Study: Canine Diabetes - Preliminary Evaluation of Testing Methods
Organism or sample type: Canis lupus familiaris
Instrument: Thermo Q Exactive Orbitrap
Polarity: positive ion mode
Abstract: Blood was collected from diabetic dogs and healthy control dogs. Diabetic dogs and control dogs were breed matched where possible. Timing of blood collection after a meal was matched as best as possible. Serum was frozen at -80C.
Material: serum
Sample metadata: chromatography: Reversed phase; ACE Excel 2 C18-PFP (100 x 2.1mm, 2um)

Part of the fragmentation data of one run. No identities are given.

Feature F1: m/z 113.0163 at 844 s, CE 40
| m/z | rel. int. |
|---|---|
| 63.989 | 52 |
| 72.073 | 65 |
| 89.002 | 370 |
| 90.000 | 135 |
| 98.007 | 999 |
| 99.006 | 262 |

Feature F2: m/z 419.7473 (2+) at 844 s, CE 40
| m/z | rel. int. |
|---|---|
| 71.073 | 283 |
| 86.096 | 999 |
| 95.086 | 58 |
| 98.984 | 64 |
| 124.999 | 384 |
| 131.000 | 145 |
| 140.984 | 64 |
| 143.000 | 62 |
| 157.014 | 45 |
| 163.015 | 211 |
| 174.990 | 87 |
| 184.073 | 307 |
| 189.005 | 80 |
| 201.003 | 44 |
| 359.167 | 53 |
| 478.327 | 493 |
| 479.330 | 152 |
| 830.856 | 48 |

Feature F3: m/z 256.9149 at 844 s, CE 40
| m/z | rel. int. |
|---|---|
| 92.083 | 999 |
| 95.085 | 278 |
| 181.110 | 236 |
| 233.900 | 362 |

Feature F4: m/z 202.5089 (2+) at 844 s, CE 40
| m/z | rel. int. |
|---|---|
| 53.169 | 992 |
| 94.562 | 999 |
| 94.974 | 960 |
| 145.470 | 910 |
| 156.221 | 897 |
| 165.792 | 909 |

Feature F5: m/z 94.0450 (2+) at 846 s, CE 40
| m/z | rel. int. |
|---|---|
| 54.034 | 325 |
| 59.521 | 197 |
| 64.783 | 54 |
| 68.050 | 89 |
| 68.526 | 95 |
| 71.029 | 999 |
| 71.530 | 84 |
| 72.028 | 81 |
| 78.034 | 74 |
| 80.034 | 654 |
| 82.537 | 227 |
| 96.044 | 111 |
| 99.578 | 58 |
| 100.024 | 62 |
| 103.493 | 54 |
| 120.000 | 53 |
| 120.595 | 71 |

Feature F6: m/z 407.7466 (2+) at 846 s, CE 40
| m/z | rel. int. |
|---|---|
| 62.208 | 99 |
| 67.528 | 87 |
| 71.073 | 113 |
| 81.070 | 111 |
| 86.096 | 999 |
| 91.447 | 88 |
| 124.999 | 200 |
| 140.984 | 157 |
| 158.830 | 105 |
| 184.073 | 602 |
| 189.006 | 136 |
| 337.165 | 126 |
| 444.169 | 102 |
| 466.588 | 96 |
| 478.327 | 348 |
| 705.216 | 112 |
| 721.340 | 108 |
| 795.537 | 98 |

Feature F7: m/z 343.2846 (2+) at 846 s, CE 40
| m/z | rel. int. |
|---|---|
| 55.054 | 77 |
| 56.993 | 50 |
| 60.081 | 61 |
| 68.831 | 42 |
| 82.065 | 220 |
| 86.096 | 446 |
| 92.084 | 82 |
| 115.287 | 45 |
| 119.592 | 56 |
| 125.000 | 383 |
| 184.073 | 999 |
| 202.444 | 44 |
| 219.552 | 50 |
| 262.252 | 89 |
| 263.254 | 50 |
| 264.268 | 409 |
| 392.005 | 50 |
| 658.607 | 55 |

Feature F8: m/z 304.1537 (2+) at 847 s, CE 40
| m/z | rel. int. |
|---|---|
| 77.654 | 999 |

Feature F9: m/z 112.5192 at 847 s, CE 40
| m/z | rel. int. |
|---|---|
| 59.930 | 69 |
| 60.979 | 45 |
| 89.002 | 457 |
| 90.001 | 102 |
| 98.007 | 999 |
| 99.006 | 212 |
| 107.012 | 72 |
| 108.011 | 59 |

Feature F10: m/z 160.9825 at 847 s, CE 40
| m/z | rel. int. |
|---|---|
| 67.969 | 886 |
| 103.017 | 995 |
| 119.061 | 874 |
| 120.056 | 999 |

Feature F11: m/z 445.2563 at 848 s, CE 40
| m/z | rel. int. |
|---|---|
| 73.047 | 222 |
| 81.070 | 217 |
| 91.058 | 999 |
| 112.890 | 205 |
| 421.222 | 225 |
| 445.258 | 832 |

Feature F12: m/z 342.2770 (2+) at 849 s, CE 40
| m/z | rel. int. |
|---|---|
| 55.055 | 66 |
| 60.081 | 64 |
| 82.065 | 122 |
| 86.097 | 558 |
| 86.992 | 58 |
| 95.085 | 56 |
| 98.984 | 75 |
| 125.000 | 331 |
| 147.936 | 61 |
| 184.073 | 999 |
| 185.078 | 56 |
| 262.252 | 296 |
| 263.258 | 74 |
| 264.268 | 121 |
| 405.042 | 51 |
| 537.864 | 60 |
| 574.441 | 66 |
| 638.383 | 59 |

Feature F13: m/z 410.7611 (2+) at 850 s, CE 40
| m/z | rel. int. |
|---|---|
| 60.146 | 122 |
| 66.415 | 116 |
| 66.497 | 116 |
| 71.073 | 164 |
| 86.097 | 982 |
| 125.000 | 191 |
| 129.392 | 112 |
| 145.478 | 105 |
| 163.015 | 171 |
| 178.044 | 123 |
| 280.821 | 108 |
| 313.139 | 106 |
| 337.206 | 154 |
| 343.194 | 999 |
| 344.199 | 135 |
| 451.785 | 121 |
| 478.326 | 575 |
| 502.328 | 128 |

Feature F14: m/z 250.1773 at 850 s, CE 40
| m/z | rel. int. |
|---|---|
| 57.070 | 878 |
| 125.053 | 662 |
| 175.956 | 641 |
| 250.178 | 999 |

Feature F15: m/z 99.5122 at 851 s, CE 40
| m/z | rel. int. |
|---|---|
| 56.050 | 819 |
| 57.045 | 888 |
| 58.065 | 999 |
| 72.044 | 700 |

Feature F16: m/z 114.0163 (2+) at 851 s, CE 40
| m/z | rel. int. |
|---|---|
| 71.029 | 999 |
| 73.076 | 80 |
| 74.060 | 83 |
| 80.034 | 519 |
| 82.537 | 117 |
| 83.060 | 82 |
| 90.001 | 393 |
| 91.001 | 296 |
| 99.006 | 888 |
| 100.005 | 581 |
| 101.509 | 140 |
| 108.011 | 108 |
| 119.957 | 108 |
| 121.966 | 295 |
| 123.964 | 106 |
| 137.968 | 124 |
| 139.967 | 112 |
| 210.144 | 63 |

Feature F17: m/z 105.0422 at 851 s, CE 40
| m/z | rel. int. |
|---|---|
| 58.066 | 88 |
| 60.081 | 291 |
| 64.016 | 999 |
| 105.045 | 725 |

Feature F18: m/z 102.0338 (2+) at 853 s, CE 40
| m/z | rel. int. |
|---|---|
| 59.061 | 228 |
| 60.045 | 999 |
| 61.040 | 110 |
| 61.048 | 52 |

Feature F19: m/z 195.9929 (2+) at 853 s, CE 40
| m/z | rel. int. |
|---|---|
| 51.940 | 394 |
| 68.943 | 468 |
| 72.937 | 151 |
| 85.946 | 178 |
| 95.049 | 391 |
| 102.948 | 718 |
| 103.956 | 262 |
| 125.964 | 516 |
| 126.972 | 268 |
| 131.951 | 168 |
| 131.975 | 152 |
| 143.975 | 411 |
| 149.961 | 493 |
| 153.959 | 146 |
| 155.974 | 999 |
| 167.972 | 270 |
| 172.978 | 285 |
| 178.991 | 370 |

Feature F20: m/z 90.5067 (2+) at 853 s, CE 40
| m/z | rel. int. |
|---|---|
| 50.170 | 804 |
| 50.722 | 830 |
| 74.082 | 871 |
| 87.815 | 999 |
| 117.542 | 841 |
| 146.875 | 808 |

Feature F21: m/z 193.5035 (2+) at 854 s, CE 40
| m/z | rel. int. |
|---|---|
| 55.220 | 112 |
| 57.404 | 112 |
| 58.065 | 159 |
| 63.381 | 107 |
| 77.003 | 107 |
| 84.938 | 202 |
| 102.948 | 886 |
| 125.964 | 825 |
| 135.044 | 839 |
| 143.975 | 557 |
| 155.974 | 999 |
| 178.991 | 260 |
| 347.165 | 121 |

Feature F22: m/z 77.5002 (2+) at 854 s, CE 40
| m/z | rel. int. |
|---|---|
| 60.045 | 999 |
| 68.797 | 123 |
| 141.306 | 106 |
| 148.053 | 109 |

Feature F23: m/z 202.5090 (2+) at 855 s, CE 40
| m/z | rel. int. |
|---|---|
| 57.766 | 785 |
| 106.680 | 849 |
| 133.974 | 873 |
| 212.630 | 844 |
| 392.735 | 899 |
| 405.239 | 999 |

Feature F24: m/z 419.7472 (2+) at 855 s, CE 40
| m/z | rel. int. |
|---|---|
| 67.055 | 67 |
| 71.073 | 86 |
| 86.096 | 999 |
| 87.100 | 76 |
| 116.984 | 55 |
| 124.999 | 298 |
| 131.000 | 72 |
| 140.985 | 99 |
| 143.000 | 54 |
| 155.000 | 161 |
| 163.015 | 200 |
| 167.000 | 61 |
| 169.016 | 80 |
| 184.073 | 349 |
| 189.005 | 75 |
| 478.328 | 533 |
| 479.330 | 184 |
| 502.327 | 69 |

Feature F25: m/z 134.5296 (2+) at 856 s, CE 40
| m/z | rel. int. |
|---|---|
| 90.001 | 574 |
| 90.502 | 52 |
| 91.001 | 342 |
| 99.006 | 999 |
| 99.507 | 56 |
| 100.006 | 583 |
| 101.509 | 260 |
| 102.508 | 216 |
| 108.011 | 173 |
| 109.011 | 83 |
| 110.514 | 111 |
| 111.514 | 88 |
| 113.016 | 44 |
| 119.957 | 216 |
| 120.965 | 92 |
| 121.957 | 108 |
| 137.967 | 169 |
| 139.967 | 70 |

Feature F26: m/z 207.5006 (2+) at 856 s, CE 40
| m/z | rel. int. |
|---|---|
| 68.943 | 117 |
| 84.960 | 999 |
| 102.970 | 240 |
| 115.964 | 138 |
| 120.981 | 54 |
| 133.975 | 65 |
| 143.996 | 121 |
| 153.959 | 45 |
| 155.975 | 71 |

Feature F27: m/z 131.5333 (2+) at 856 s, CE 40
| m/z | rel. int. |
|---|---|
| 88.004 | 588 |
| 89.002 | 153 |
| 97.010 | 999 |
| 97.511 | 47 |
| 98.007 | 294 |
| 99.512 | 220 |
| 100.510 | 49 |
| 106.015 | 142 |
| 108.517 | 125 |
| 115.964 | 207 |
| 116.972 | 82 |
| 117.959 | 55 |
| 133.974 | 141 |
| 138.980 | 43 |

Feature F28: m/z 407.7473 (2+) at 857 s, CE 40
| m/z | rel. int. |
|---|---|
| 57.070 | 140 |
| 71.073 | 133 |
| 83.542 | 109 |
| 86.096 | 999 |
| 93.037 | 138 |
| 118.749 | 123 |
| 125.000 | 269 |
| 131.000 | 188 |
| 163.016 | 214 |
| 174.989 | 155 |
| 184.073 | 726 |
| 188.519 | 143 |
| 189.005 | 159 |
| 207.114 | 109 |
| 270.260 | 117 |
| 278.382 | 115 |
| 478.327 | 540 |
| 634.212 | 128 |

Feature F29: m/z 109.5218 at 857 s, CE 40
| m/z | rel. int. |
|---|---|
| 71.940 | 52 |
| 72.937 | 61 |
| 74.998 | 169 |
| 77.999 | 51 |
| 84.003 | 114 |
| 87.004 | 999 |
| 96.009 | 227 |
| 98.014 | 60 |

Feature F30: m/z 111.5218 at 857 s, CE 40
| m/z | rel. int. |
|---|---|
| 79.997 | 45 |
| 88.004 | 846 |
| 89.002 | 233 |
| 97.010 | 999 |
| 98.007 | 558 |
| 106.015 | 204 |

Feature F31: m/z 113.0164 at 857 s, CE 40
| m/z | rel. int. |
|---|---|
| 72.017 | 109 |
| 87.943 | 102 |
| 89.002 | 839 |
| 90.001 | 148 |
| 98.007 | 999 |
| 99.006 | 540 |
| 101.038 | 112 |

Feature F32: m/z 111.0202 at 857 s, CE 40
| m/z | rel. int. |
|---|---|
| 87.004 | 305 |
| 88.004 | 977 |
| 97.010 | 999 |
| 98.007 | 83 |
| 106.015 | 113 |

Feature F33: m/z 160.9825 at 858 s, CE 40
| m/z | rel. int. |
|---|---|
| 109.012 | 904 |
| 136.872 | 999 |

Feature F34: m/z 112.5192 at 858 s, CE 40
| m/z | rel. int. |
|---|---|
| 85.018 | 61 |
| 89.002 | 667 |
| 98.007 | 999 |
| 99.006 | 295 |
| 107.012 | 141 |

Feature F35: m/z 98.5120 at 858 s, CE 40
| m/z | rel. int. |
|---|---|
| 56.050 | 415 |
| 57.045 | 999 |
| 57.053 | 211 |

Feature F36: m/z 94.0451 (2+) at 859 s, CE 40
| m/z | rel. int. |
|---|---|
| 50.178 | 53 |
| 53.187 | 46 |
| 54.034 | 316 |
| 71.029 | 999 |
| 71.530 | 72 |
| 74.110 | 50 |
| 80.034 | 651 |
| 82.537 | 85 |
| 96.044 | 121 |
| 151.448 | 67 |

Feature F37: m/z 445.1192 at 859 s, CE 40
| m/z | rel. int. |
|---|---|
| 73.047 | 164 |
| 91.058 | 999 |
| 279.194 | 165 |

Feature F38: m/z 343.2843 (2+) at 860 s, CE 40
| m/z | rel. int. |
|---|---|
| 57.070 | 86 |
| 60.081 | 81 |
| 82.065 | 213 |
| 86.096 | 511 |
| 86.116 | 51 |
| 86.965 | 51 |
| 87.100 | 54 |
| 125.000 | 303 |
| 184.073 | 999 |
| 262.253 | 109 |
| 263.254 | 63 |
| 264.268 | 335 |
| 299.622 | 50 |
| 316.392 | 53 |
| 374.230 | 50 |
| 383.927 | 58 |
| 388.212 | 53 |
| 530.815 | 54 |

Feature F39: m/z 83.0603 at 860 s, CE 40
| m/z | rel. int. |
|---|---|
| 56.050 | 457 |
| 83.060 | 999 |

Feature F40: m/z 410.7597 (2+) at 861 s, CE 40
| m/z | rel. int. |
|---|---|
| 61.523 | 93 |
| 67.694 | 92 |
| 71.086 | 103 |
| 72.051 | 98 |
| 86.096 | 720 |
| 107.311 | 92 |
| 125.000 | 124 |
| 140.150 | 94 |
| 149.023 | 394 |
| 163.016 | 129 |
| 166.750 | 95 |
| 211.197 | 96 |
| 238.574 | 104 |
| 317.764 | 112 |
| 343.194 | 999 |
| 478.327 | 553 |
| 577.887 | 108 |
| 806.300 | 139 |

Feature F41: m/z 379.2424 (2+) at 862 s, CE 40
| m/z | rel. int. |
|---|---|
| 57.070 | 513 |
| 71.086 | 594 |
| 87.980 | 481 |
| 104.983 | 439 |
| 149.023 | 560 |
| 167.937 | 504 |
| 184.073 | 999 |
| 223.382 | 448 |
| 268.046 | 542 |
| 269.398 | 524 |
| 282.910 | 524 |
| 287.906 | 576 |
| 298.835 | 558 |

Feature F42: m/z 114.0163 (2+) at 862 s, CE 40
| m/z | rel. int. |
|---|---|
| 57.034 | 76 |
| 59.037 | 76 |
| 62.929 | 62 |
| 71.029 | 999 |
| 74.060 | 84 |
| 80.034 | 603 |
| 82.537 | 276 |
| 83.038 | 60 |
| 83.060 | 129 |
| 90.001 | 444 |
| 91.001 | 367 |
| 99.006 | 809 |
| 100.006 | 296 |
| 101.509 | 92 |
| 119.957 | 96 |
| 121.957 | 99 |
| 121.966 | 317 |
| 123.964 | 127 |

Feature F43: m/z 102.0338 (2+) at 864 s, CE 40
| m/z | rel. int. |
|---|---|
| 59.061 | 208 |
| 60.045 | 999 |
| 61.040 | 83 |
| 61.048 | 51 |

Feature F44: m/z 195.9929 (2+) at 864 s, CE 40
| m/z | rel. int. |
|---|---|
| 51.940 | 271 |
| 67.935 | 252 |
| 68.943 | 370 |
| 72.937 | 142 |
| 84.938 | 249 |
| 95.049 | 132 |
| 102.948 | 509 |
| 118.943 | 143 |
| 125.964 | 465 |
| 126.972 | 257 |
| 131.951 | 132 |
| 143.975 | 508 |
| 144.983 | 146 |
| 149.961 | 333 |
| 153.959 | 139 |
| 155.974 | 999 |
| 167.972 | 127 |
| 178.991 | 386 |

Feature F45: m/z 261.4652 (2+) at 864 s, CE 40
| m/z | rel. int. |
|---|---|
| 53.694 | 743 |
| 86.055 | 549 |
| 138.331 | 645 |
| 155.974 | 999 |
| 343.867 | 690 |
| 380.846 | 699 |

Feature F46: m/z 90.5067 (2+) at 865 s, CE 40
| m/z | rel. int. |
|---|---|
| 69.331 | 826 |
| 138.251 | 786 |
| 145.992 | 999 |
| 173.827 | 851 |

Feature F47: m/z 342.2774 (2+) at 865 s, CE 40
| m/z | rel. int. |
|---|---|
| 55.055 | 48 |
| 60.081 | 65 |
| 81.070 | 50 |
| 82.065 | 159 |
| 86.097 | 357 |
| 86.235 | 43 |
| 98.985 | 53 |
| 107.286 | 55 |
| 120.081 | 43 |
| 125.000 | 272 |
| 184.073 | 999 |
| 262.253 | 274 |
| 263.257 | 54 |
| 264.268 | 177 |
| 312.453 | 43 |
| 414.442 | 43 |
| 417.191 | 43 |
| 624.446 | 50 |

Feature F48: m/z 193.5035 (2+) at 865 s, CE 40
| m/z | rel. int. |
|---|---|
| 57.332 | 114 |
| 68.943 | 122 |
| 84.938 | 243 |
| 102.948 | 606 |
| 120.958 | 127 |
| 122.702 | 131 |
| 125.964 | 794 |
| 135.044 | 938 |
| 143.975 | 262 |
| 155.974 | 999 |
| 156.976 | 154 |
| 178.991 | 222 |
| 202.352 | 126 |
| 209.283 | 123 |
| 210.524 | 128 |
| 211.451 | 115 |
| 216.677 | 124 |
| 277.661 | 114 |

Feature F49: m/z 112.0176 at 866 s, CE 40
| m/z | rel. int. |
|---|---|
| 88.004 | 704 |
| 89.002 | 202 |
| 90.001 | 78 |
| 97.009 | 789 |
| 98.007 | 999 |

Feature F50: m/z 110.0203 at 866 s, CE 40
| m/z | rel. int. |
|---|---|
| 74.998 | 146 |
| 84.003 | 87 |
| 87.004 | 999 |
| 88.004 | 246 |
| 96.010 | 195 |
| 97.009 | 465 |
| 98.013 | 55 |
| 106.015 | 71 |

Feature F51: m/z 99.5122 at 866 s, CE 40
| m/z | rel. int. |
|---|---|
| 59.061 | 715 |
| 62.070 | 636 |
| 83.013 | 999 |
| 90.095 | 600 |

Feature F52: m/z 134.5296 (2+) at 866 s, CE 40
| m/z | rel. int. |
|---|---|
| 90.001 | 505 |
| 91.001 | 336 |
| 99.006 | 999 |
| 99.508 | 62 |
| 100.006 | 564 |
| 101.509 | 219 |
| 102.508 | 128 |
| 108.011 | 110 |
| 109.011 | 62 |
| 110.514 | 118 |
| 111.514 | 89 |
| 113.017 | 51 |
| 119.957 | 163 |
| 120.964 | 67 |
| 121.957 | 80 |
| 122.964 | 45 |
| 137.967 | 130 |
| 139.967 | 83 |

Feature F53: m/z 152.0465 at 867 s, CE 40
| m/z | rel. int. |
|---|---|
| 78.999 | 47 |
| 88.004 | 832 |
| 89.002 | 220 |
| 97.010 | 999 |
| 98.007 | 271 |
| 100.014 | 41 |
| 106.015 | 133 |
| 111.020 | 152 |
| 115.964 | 233 |
| 116.972 | 93 |
| 117.959 | 61 |
| 133.974 | 180 |
| 138.980 | 56 |

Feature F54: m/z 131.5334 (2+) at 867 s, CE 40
| m/z | rel. int. |
|---|---|
| 87.004 | 41 |
| 88.004 | 575 |
| 89.002 | 139 |
| 97.010 | 999 |
| 98.007 | 231 |
| 99.512 | 221 |
| 100.510 | 55 |
| 106.015 | 155 |
| 108.517 | 113 |
| 115.964 | 203 |
| 116.972 | 90 |
| 117.959 | 47 |
| 133.974 | 142 |

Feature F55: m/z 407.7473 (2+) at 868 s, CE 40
| m/z | rel. int. |
|---|---|
| 57.070 | 125 |
| 86.096 | 999 |
| 125.000 | 192 |
| 158.092 | 93 |
| 162.850 | 95 |
| 163.015 | 117 |
| 184.073 | 608 |
| 189.006 | 118 |
| 194.668 | 95 |
| 203.022 | 93 |
| 264.270 | 107 |
| 473.705 | 109 |
| 478.327 | 443 |
| 479.330 | 121 |
| 492.013 | 107 |
| 551.571 | 98 |
| 663.013 | 116 |
| 714.642 | 99 |

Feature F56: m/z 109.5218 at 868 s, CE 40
| m/z | rel. int. |
|---|---|
| 71.940 | 61 |
| 72.937 | 64 |
| 74.998 | 237 |
| 77.999 | 58 |
| 84.003 | 128 |
| 86.007 | 54 |
| 87.004 | 999 |
| 96.009 | 251 |
| 98.013 | 87 |

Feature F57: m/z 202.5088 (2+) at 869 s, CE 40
| m/z | rel. int. |
|---|---|
| 52.539 | 920 |
| 57.428 | 701 |
| 59.049 | 799 |
| 81.996 | 769 |
| 87.030 | 860 |
| 124.857 | 791 |
| 159.956 | 999 |
| 167.323 | 897 |
| 257.239 | 962 |
| 285.110 | 957 |

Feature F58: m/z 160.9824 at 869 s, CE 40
| m/z | rel. int. |
|---|---|
| 92.083 | 999 |
| 103.108 | 519 |
| 119.060 | 630 |
| 120.056 | 629 |

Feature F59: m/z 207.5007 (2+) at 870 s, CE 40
| m/z | rel. int. |
|---|---|
| 57.866 | 43 |
| 68.943 | 95 |
| 76.088 | 51 |
| 84.960 | 999 |
| 102.970 | 111 |
| 108.947 | 48 |
| 115.965 | 244 |
| 124.089 | 59 |
| 133.975 | 113 |
| 143.997 | 244 |
| 155.975 | 126 |

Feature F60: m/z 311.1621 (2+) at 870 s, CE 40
| m/z | rel. int. |
|---|---|
| 55.055 | 212 |
| 57.070 | 999 |
| 67.054 | 248 |
| 69.070 | 693 |
| 71.085 | 212 |
| 81.070 | 273 |
| 83.086 | 284 |
| 85.101 | 277 |
| 86.096 | 198 |
| 92.076 | 240 |
| 95.086 | 196 |
| 97.101 | 334 |
| 107.061 | 190 |
| 109.101 | 240 |
| 205.691 | 184 |
| 213.940 | 207 |
| 215.956 | 349 |
| 271.981 | 691 |

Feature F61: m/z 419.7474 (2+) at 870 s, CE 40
| m/z | rel. int. |
|---|---|
| 67.054 | 55 |
| 71.073 | 169 |
| 86.096 | 999 |
| 87.100 | 60 |
| 95.085 | 68 |
| 98.984 | 65 |
| 125.000 | 245 |
| 131.000 | 72 |
| 140.984 | 161 |
| 155.000 | 116 |
| 163.015 | 169 |
| 167.000 | 65 |
| 169.016 | 71 |
| 174.990 | 111 |
| 184.074 | 340 |
| 189.006 | 73 |
| 478.327 | 488 |
| 479.330 | 194 |

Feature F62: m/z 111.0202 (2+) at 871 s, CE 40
| m/z | rel. int. |
|---|---|
| 87.004 | 290 |
| 88.004 | 681 |
| 89.002 | 166 |
| 96.009 | 66 |
| 97.009 | 999 |
| 98.007 | 187 |
| 106.015 | 82 |
| 115.964 | 295 |
| 116.972 | 81 |
| 133.975 | 72 |
| 159.599 | 40 |
| 220.292 | 45 |

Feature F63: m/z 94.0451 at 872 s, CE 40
| m/z | rel. int. |
|---|---|
| 54.034 | 435 |
| 68.050 | 97 |
| 71.029 | 999 |
| 80.034 | 487 |

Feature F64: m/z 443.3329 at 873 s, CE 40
| m/z | rel. int. |
|---|---|
| 53.002 | 19 |
| 55.960 | 18 |
| 57.070 | 23 |
| 71.073 | 20 |
| 86.096 | 46 |
| 100.042 | 23 |
| 113.981 | 18 |
| 125.001 | 23 |
| 127.039 | 19 |
| 158.136 | 22 |
| 159.119 | 21 |
| 163.016 | 21 |
| 316.148 | 21 |
| 374.324 | 22 |
| 396.190 | 22 |
| 424.397 | 44 |
| 443.334 | 999 |

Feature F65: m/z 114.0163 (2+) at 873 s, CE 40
| m/z | rel. int. |
|---|---|
| 56.050 | 81 |
| 71.029 | 999 |
| 74.060 | 111 |
| 80.035 | 565 |
| 82.537 | 129 |
| 83.060 | 389 |
| 90.001 | 537 |
| 91.001 | 335 |
| 99.006 | 980 |
| 100.006 | 595 |
| 109.011 | 94 |
| 119.957 | 311 |
| 121.957 | 158 |
| 121.966 | 171 |
| 123.964 | 158 |
| 137.967 | 104 |
| 142.674 | 90 |
| 158.045 | 93 |

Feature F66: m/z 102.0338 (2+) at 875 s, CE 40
| m/z | rel. int. |
|---|---|
| 59.061 | 236 |
| 60.045 | 999 |
| 61.040 | 117 |
| 61.048 | 44 |

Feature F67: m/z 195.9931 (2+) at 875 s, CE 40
| m/z | rel. int. |
|---|---|
| 51.940 | 440 |
| 68.943 | 167 |
| 71.940 | 142 |
| 85.945 | 344 |
| 95.050 | 348 |
| 102.948 | 550 |
| 113.963 | 140 |
| 119.952 | 145 |
| 125.964 | 447 |
| 126.973 | 181 |
| 131.951 | 133 |
| 143.975 | 308 |
| 144.983 | 170 |
| 149.961 | 366 |
| 155.974 | 999 |
| 167.070 | 289 |
| 167.972 | 180 |
| 178.991 | 335 |

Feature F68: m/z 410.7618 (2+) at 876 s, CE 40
| m/z | rel. int. |
|---|---|
| 71.073 | 148 |
| 86.097 | 688 |
| 86.796 | 157 |
| 90.189 | 160 |
| 124.521 | 153 |
| 135.328 | 170 |
| 149.023 | 176 |
| 151.649 | 140 |
| 159.760 | 146 |
| 176.519 | 193 |
| 266.024 | 166 |
| 343.195 | 999 |
| 478.329 | 373 |

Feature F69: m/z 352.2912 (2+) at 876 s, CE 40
| m/z | rel. int. |
|---|---|
| 57.070 | 243 |
| 77.481 | 67 |
| 81.070 | 75 |
| 82.065 | 114 |
| 86.097 | 460 |
| 93.069 | 87 |
| 116.996 | 64 |
| 125.000 | 278 |
| 139.833 | 71 |
| 148.087 | 104 |
| 150.140 | 67 |
| 184.074 | 999 |
| 230.139 | 417 |
| 252.565 | 68 |
| 264.269 | 320 |
| 396.879 | 68 |
| 406.986 | 82 |
| 628.744 | 74 |

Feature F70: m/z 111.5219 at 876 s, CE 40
| m/z | rel. int. |
|---|---|
| 50.011 | 62 |
| 88.004 | 605 |
| 89.002 | 146 |
| 97.010 | 999 |
| 98.007 | 466 |
| 103.853 | 68 |
| 106.015 | 96 |

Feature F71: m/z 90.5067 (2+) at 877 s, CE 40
| m/z | rel. int. |
|---|---|
| 55.506 | 618 |
| 58.823 | 547 |
| 80.225 | 519 |
| 87.536 | 586 |
| 92.083 | 999 |
| 93.208 | 571 |
| 111.483 | 521 |

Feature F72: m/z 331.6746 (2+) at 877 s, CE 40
| m/z | rel. int. |
|---|---|
| 57.070 | 999 |
| 67.054 | 269 |
| 71.086 | 634 |
| 81.070 | 312 |
| 85.101 | 281 |
| 86.096 | 540 |
| 95.086 | 425 |
| 102.091 | 389 |
| 104.107 | 461 |
| 109.101 | 186 |
| 184.073 | 354 |
| 199.938 | 254 |
| 240.100 | 476 |
| 256.025 | 498 |
| 258.001 | 291 |
| 272.991 | 307 |
| 274.035 | 213 |
| 314.030 | 506 |

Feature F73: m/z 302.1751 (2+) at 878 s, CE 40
| m/z | rel. int. |
|---|---|
| 56.965 | 231 |
| 86.097 | 198 |
| 101.447 | 137 |
| 104.107 | 488 |
| 129.524 | 171 |
| 131.001 | 500 |
| 138.529 | 999 |
| 144.130 | 125 |
| 149.012 | 165 |
| 157.537 | 277 |
| 166.543 | 432 |
| 184.073 | 623 |
| 195.711 | 134 |
| 198.968 | 139 |
| 228.107 | 127 |
| 281.661 | 149 |
| 290.667 | 187 |
| 593.287 | 126 |

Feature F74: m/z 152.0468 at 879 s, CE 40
| m/z | rel. int. |
|---|---|
| 78.999 | 60 |
| 88.004 | 805 |
| 89.002 | 185 |
| 97.010 | 999 |
| 98.007 | 286 |
| 106.015 | 130 |
| 111.020 | 113 |
| 115.964 | 261 |
| 116.972 | 91 |
| 117.960 | 53 |
| 133.975 | 177 |
| 138.980 | 47 |
